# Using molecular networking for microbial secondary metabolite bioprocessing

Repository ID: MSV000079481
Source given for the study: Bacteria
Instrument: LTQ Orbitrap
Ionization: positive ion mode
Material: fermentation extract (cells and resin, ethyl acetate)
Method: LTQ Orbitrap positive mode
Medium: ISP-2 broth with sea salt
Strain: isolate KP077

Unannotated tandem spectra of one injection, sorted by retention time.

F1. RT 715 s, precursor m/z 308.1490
mz,intensity
105.0335,5
178.0861,41
186.1125,2
188.0704,52
206.0809,100
224.0915,34
262.1435,10
263.1472,3
290.1382,59

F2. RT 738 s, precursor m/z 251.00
mz,intensity
98.9843,72
174.9922,100
188.2276,2
206.0490,2
216.0205,2

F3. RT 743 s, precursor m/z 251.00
mz,intensity
97.0838,2
98.9842,71
103.9905,3
171.1277,2
174.9920,100
175.1590,2
199.2458,2

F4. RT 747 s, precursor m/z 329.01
mz,intensity
98.9844,14
174.9922,34
176.9892,15
251.0002,52
252.0036,6
252.9971,100
273.8184,10

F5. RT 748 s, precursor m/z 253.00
mz,intensity
72.9176,4
84.1105,4
93.0901,4
98.9843,100
100.9775,4
112.8575,4
134.9812,4
157.8027,4
174.9922,75
175.9948,6
176.9892,67
184.8093,4
205.1383,4
243.7509,4

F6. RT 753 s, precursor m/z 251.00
mz,intensity
65.0294,2
98.9843,81
108.0146,2
174.9922,100
193.0022,3
199.2466,3

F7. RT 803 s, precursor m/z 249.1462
mz,intensity
63.0504,6
64.9609,6
67.0209,6
82.9252,6
88.0471,5
101.0606,6
124.0296,5
124.0313,5
158.1376,5
160.8277,6
160.8512,6
186.0930,6
193.1225,100
205.8415,8
214.8781,6
225.2471,6
231.1386,9

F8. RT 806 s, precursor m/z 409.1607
mz,intensity
164.0341,2
209.0918,5
237.0867,30
265.0815,100
283.0919,3
391.1496,100

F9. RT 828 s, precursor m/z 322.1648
mz,intensity
105.0335,5
178.0861,46
188.0704,41
200.1281,3
206.0809,100
224.0915,34
273.8177,2
304.1541,57

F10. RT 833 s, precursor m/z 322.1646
mz,intensity
105.0335,6
178.0860,47
188.0704,40
200.1280,3
206.0808,100
224.0914,37
304.1539,55

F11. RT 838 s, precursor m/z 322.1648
mz,intensity
105.0336,5
178.0863,44
188.0706,37
206.0811,100
224.0918,35
273.8183,7
304.1544,54

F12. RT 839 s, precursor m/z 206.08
mz,intensity
105.0336,22
160.0760,5
178.0861,100

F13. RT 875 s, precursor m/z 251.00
mz,intensity
98.9842,75
174.9921,100
199.2521,3
212.8978,2
224.8267,2

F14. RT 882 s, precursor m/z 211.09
mz,intensity
86.0966,3
169.0761,60
175.1485,3
183.1492,11
185.0710,14
192.1466,3
193.0760,100
193.1220,2
193.1588,16
194.0791,4
194.1177,2
211.0866,95

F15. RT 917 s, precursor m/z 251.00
mz,intensity
81.0999,3
88.8636,2
98.9843,73
130.9206,2
145.9303,2
155.0503,2
157.2048,2
174.9922,100
225.8001,2
239.0703,2

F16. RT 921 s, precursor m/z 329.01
mz,intensity
98.9843,13
174.9921,35
176.9891,16
251.0000,52
252.0032,6
252.9969,100
273.8181,9
310.1437,3

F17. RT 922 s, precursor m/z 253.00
mz,intensity
56.9359,4
63.0482,5
63.0630,4
68.9850,4
72.8759,5
74.0062,4
86.0730,4
98.9843,100
108.0361,5
124.8724,5
172.8220,4
174.9922,68
176.9891,65
178.1467,5
190.9357,5

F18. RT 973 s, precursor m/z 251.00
mz,intensity
66.0081,2
67.0121,2
98.9843,73
112.0796,2
113.9528,2
136.8814,2
144.9974,2
153.8650,3
174.9922,100
195.9595,2
199.2510,4
213.9066,2
214.9758,2
217.9014,2
225.2407,2
236.7374,2
245.8050,2

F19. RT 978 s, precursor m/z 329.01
mz,intensity
98.9842,13
174.9921,33
176.9890,15
251.0000,49
252.0031,7
252.9970,100
273.8181,10

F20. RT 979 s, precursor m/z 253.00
mz,intensity
67.0742,3
67.0977,4
71.9229,4
78.9693,5
98.9843,100
105.9116,4
124.0093,4
174.9922,76
176.9892,64
199.2531,10
201.7957,4
206.0667,5
233.1166,4
243.8404,5

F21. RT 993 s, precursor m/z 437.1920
mz,intensity
164.0341,3
209.0920,6
219.0766,2
237.0868,34
265.0816,100
273.8180,4
283.0923,4
419.1807,97

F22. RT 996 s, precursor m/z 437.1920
mz,intensity
164.0343,3
209.0921,6
237.0869,36
265.0817,100
273.8182,3
283.0926,3
419.1806,92

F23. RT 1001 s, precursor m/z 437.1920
mz,intensity
164.0340,4
209.0918,8
219.0762,2
237.0863,39
265.0812,100
283.0920,3
419.1799,91

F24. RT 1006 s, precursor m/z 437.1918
mz,intensity
136.0394,2
164.0342,4
209.0921,8
219.0765,2
237.0866,42
238.0903,2
265.0815,100
266.0851,4
283.0923,4
419.1805,91
420.1843,7

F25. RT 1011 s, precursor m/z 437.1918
mz,intensity
164.0342,3
209.0919,6
237.0865,37
265.0815,100
266.0850,2
283.0922,4
419.1802,93

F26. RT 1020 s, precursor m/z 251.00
mz,intensity
63.0470,3
76.9597,2
98.9843,78
112.0840,2
135.1586,2
138.1034,2
173.1696,2
174.9921,100
182.1681,2
193.0619,2
206.9820,2
227.1718,2

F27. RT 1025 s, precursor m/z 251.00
mz,intensity
73.9253,2
84.9904,2
91.0012,2
98.9843,71
106.8959,2
115.0815,2
157.1679,2
161.1587,2
174.9921,100
199.2569,4
249.1470,2

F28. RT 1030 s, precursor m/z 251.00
mz,intensity
55.9556,2
63.0370,2
88.1164,3
89.0281,2
98.9843,77
124.8885,2
174.1899,2
174.9922,100
177.0800,2
190.2296,2
199.2518,5
215.0581,2
244.8326,3

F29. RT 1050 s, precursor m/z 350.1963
mz,intensity
105.0334,6
178.0859,51
188.0703,37
206.0807,100
224.0912,52
273.8178,8
332.1848,42

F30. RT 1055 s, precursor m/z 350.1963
mz,intensity
105.0335,7
160.0756,2
178.0862,51
188.0705,44
206.0809,100
224.0916,57
228.1595,3
273.8179,4
332.1852,53

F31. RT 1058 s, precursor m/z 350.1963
mz,intensity
105.0335,7
160.0757,2
178.0860,52
188.0704,43
206.0808,100
224.0913,55
228.1593,3
273.8178,2
332.1848,56

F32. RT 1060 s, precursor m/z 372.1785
mz,intensity
246.0734,3
328.1516,18
354.1669,100
355.1704,14

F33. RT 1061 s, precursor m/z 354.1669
mz,intensity
91.9528,5
133.8789,4
138.0749,5
142.1591,5
187.8340,6
198.9668,4
228.0629,100
229.0665,9
247.0295,4
252.1821,7
258.9595,5
264.1035,6
266.1054,5
267.9579,5
268.7377,5
273.8180,50
284.0773,10
329.3796,8

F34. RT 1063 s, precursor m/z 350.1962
mz,intensity
105.0336,9
160.0757,3
178.0861,58
188.0705,48
206.0809,100
224.0914,57
228.1593,3
332.1849,58

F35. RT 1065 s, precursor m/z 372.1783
mz,intensity
246.0734,3
328.1514,17
354.1667,100
355.1703,10

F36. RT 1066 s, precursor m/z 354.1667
mz,intensity
90.8741,4
112.0780,5
116.0583,5
129.0801,5
167.1033,4
228.0629,100
229.0663,5
244.1221,4
252.1733,5
264.1049,6
265.8493,5
265.9013,5
273.8183,48
284.0779,9
306.2572,5
329.3716,8
334.9086,5
345.2680,5

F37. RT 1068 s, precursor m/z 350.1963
mz,intensity
105.0336,8
160.0758,2
178.0862,55
188.0706,45
206.0810,100
224.0915,57
228.1593,3
332.1852,55

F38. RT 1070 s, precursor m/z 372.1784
mz,intensity
246.0737,3
273.8181,4
327.0080,4
328.1515,17
329.1553,3
354.1669,100
355.1704,17

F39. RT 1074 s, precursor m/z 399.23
mz,intensity
188.0707,3
189.0659,6
215.0815,3
227.0814,50
243.0765,2
273.8181,3
293.1288,2
363.2066,11
368.1853,2
371.2329,5
381.2171,100

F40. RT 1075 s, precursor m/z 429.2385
mz,intensity
239.0813,13
241.0968,33
242.1004,3
257.0919,10
273.8181,2
375.2065,2
393.2169,13
411.2269,100
412.2307,17

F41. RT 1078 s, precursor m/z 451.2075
mz,intensity
136.0393,3
164.0341,5
209.0919,9
219.0763,3
237.0865,46
265.0814,100
283.0922,3
433.1961,91

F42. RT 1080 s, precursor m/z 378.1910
mz,intensity
105.0336,4
160.0758,4
178.0862,40
206.0810,100
224.0917,6
360.1802,41

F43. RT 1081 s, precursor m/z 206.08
mz,intensity
105.0336,26
160.0757,40
178.0861,100

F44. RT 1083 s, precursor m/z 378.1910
mz,intensity
105.0336,4
160.0757,3
178.0861,39
206.0809,100
224.0916,6
360.1801,42

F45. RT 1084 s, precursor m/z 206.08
mz,intensity
105.0336,25
160.0757,40
178.0860,100

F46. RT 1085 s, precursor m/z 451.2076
mz,intensity
136.0393,3
164.0341,5
209.0919,10
219.0762,3
237.0865,48
265.0813,100
266.0849,2
283.0920,4
433.1960,89
434.1993,4

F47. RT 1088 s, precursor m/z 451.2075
mz,intensity
136.0395,5
164.0343,7
209.0922,13
219.0766,4
237.0868,54
238.0904,5
265.0817,100
266.0852,8
283.0925,4
433.1966,80
434.1999,14

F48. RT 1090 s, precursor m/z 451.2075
mz,intensity
136.0394,3
164.0341,5
209.0919,10
219.0762,3
237.0865,46
238.0901,4
265.0813,100
266.0848,7
283.0920,4
433.1961,85
434.1993,13

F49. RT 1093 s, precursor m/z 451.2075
mz,intensity
136.0393,3
164.0342,5
209.0919,10
219.0764,3
237.0865,46
265.0814,100
283.0921,4
433.1961,88

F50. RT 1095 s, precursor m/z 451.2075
mz,intensity
164.0342,3
209.0920,7
237.0866,37
265.0815,100
266.0851,4
283.0923,3
433.1962,90
434.1997,5

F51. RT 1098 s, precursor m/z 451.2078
mz,intensity
164.0343,4
209.0921,7
237.0869,40
265.0817,100
273.8182,3
283.0924,4
433.1966,89

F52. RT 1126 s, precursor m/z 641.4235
mz,intensity
240.0970,4
264.1046,3
268.1297,6
269.1127,20
273.8183,22
285.1555,66
286.1395,67
303.1661,100
339.2646,13
406.2707,8
417.2342,13
424.2791,4
431.2496,35
432.2529,6
467.3222,22
622.3795,24
623.3874,10
624.3958,13

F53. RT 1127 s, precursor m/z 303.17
mz,intensity
77.0136,4
81.1101,4
85.0366,4
90.0664,4
100.0285,5
124.8831,4
165.0387,4
206.9079,5
231.8871,4
234.9498,4
252.1495,5
264.1032,6
266.9246,4
273.8181,46
284.0782,8
285.1558,53
286.1395,100

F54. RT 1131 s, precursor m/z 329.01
mz,intensity
98.9842,12
174.9920,31
176.9891,14
250.9999,50
252.0033,9
252.9969,100
273.8179,11

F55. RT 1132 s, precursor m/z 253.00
mz,intensity
56.0254,5
83.9848,4
84.9145,4
98.9843,100
114.0311,4
117.1390,4
170.9421,4
172.1405,4
174.9922,70
175.9946,5
176.9892,65
199.2372,6

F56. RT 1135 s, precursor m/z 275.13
mz,intensity
110.9580,2
235.1894,2
240.0977,9
241.0818,2
252.1584,3
257.1244,74
258.1083,100
264.1039,3
265.9748,2

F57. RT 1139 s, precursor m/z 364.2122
mz,intensity
105.0335,7
178.0861,52
188.0704,40
206.0809,100
224.0915,66
242.1750,3
273.8179,5
346.2007,50

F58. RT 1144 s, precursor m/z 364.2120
mz,intensity
105.0335,7
160.0758,3
178.0861,52
188.0704,43
206.0809,100
224.0914,62
242.1749,3
273.8178,3
346.2007,56

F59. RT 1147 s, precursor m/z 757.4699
mz,intensity
240.0978,4
257.1240,2
258.1086,6
273.8183,5
277.1394,11
352.1500,4
353.1346,2
353.2800,4
369.1770,2
370.1609,12
387.1874,52
388.1714,32
405.1976,100
739.4584,7
740.4423,9

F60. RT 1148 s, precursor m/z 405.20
mz,intensity
240.0983,3
258.1081,8
273.8182,10
370.1607,17
387.1874,85
388.1713,100

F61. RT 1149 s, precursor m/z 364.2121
mz,intensity
105.0335,8
160.0757,3
178.0860,55
188.0703,46
206.0808,100
224.0912,62
242.1747,5
346.2005,59

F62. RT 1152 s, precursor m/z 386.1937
mz,intensity
246.0735,3
342.1674,17
343.1708,2
368.1830,100
369.1864,15

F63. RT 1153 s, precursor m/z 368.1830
mz,intensity
134.1142,4
150.9329,4
199.2461,7
200.8258,4
228.0631,100
238.2296,4
247.0265,4
252.1714,5
265.8848,4
265.9838,4
272.2899,5
273.8183,43
284.0776,9
319.8424,4

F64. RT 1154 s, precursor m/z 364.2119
mz,intensity
105.0337,8
160.0760,3
178.0864,58
188.0707,48
206.0812,100
224.0917,63
242.1752,4
346.2012,59

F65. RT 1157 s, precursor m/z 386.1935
mz,intensity
246.0740,3
342.1679,18
343.1712,2
368.1834,100
369.1869,18

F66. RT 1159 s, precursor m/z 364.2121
mz,intensity
105.0334,6
178.0860,52
188.0703,42
206.0807,100
224.0913,58
242.1746,3
346.2005,55

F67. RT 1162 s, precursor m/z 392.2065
mz,intensity
105.0338,4
149.0237,3
160.0761,4
178.0865,41
206.0813,100
224.0921,6
374.1966,40

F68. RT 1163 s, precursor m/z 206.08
mz,intensity
105.0338,26
160.0760,38
178.0864,100

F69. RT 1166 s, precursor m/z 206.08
mz,intensity
105.0337,26
160.0759,37
178.0863,100

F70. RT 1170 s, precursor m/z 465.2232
mz,intensity
164.0344,4
209.0923,8
219.0767,2
237.0869,40
265.0818,100
283.0927,3
447.2126,84

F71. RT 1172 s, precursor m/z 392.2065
mz,intensity
105.0338,2
113.1327,3
149.0235,94
150.0269,3
160.0759,3
167.0341,29
178.0864,30
206.0812,100
224.0919,3
273.8185,8
279.1592,30
374.1964,29

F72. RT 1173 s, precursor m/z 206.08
mz,intensity
51.0653,3
53.0370,2
55.0643,2
105.0337,28
111.0625,2
160.0759,68
178.0864,100
198.2180,3

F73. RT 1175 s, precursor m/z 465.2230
mz,intensity
136.0394,3
164.0343,5
209.0921,11
219.0765,3
237.0867,47
265.0815,100
283.0922,3
447.2122,80
448.2158,3

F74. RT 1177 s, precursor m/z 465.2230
mz,intensity
136.0394,2
164.0343,4
209.0921,9
219.0765,3
237.0867,43
265.0815,100
266.0852,4
283.0923,4
447.2122,80
448.2155,6
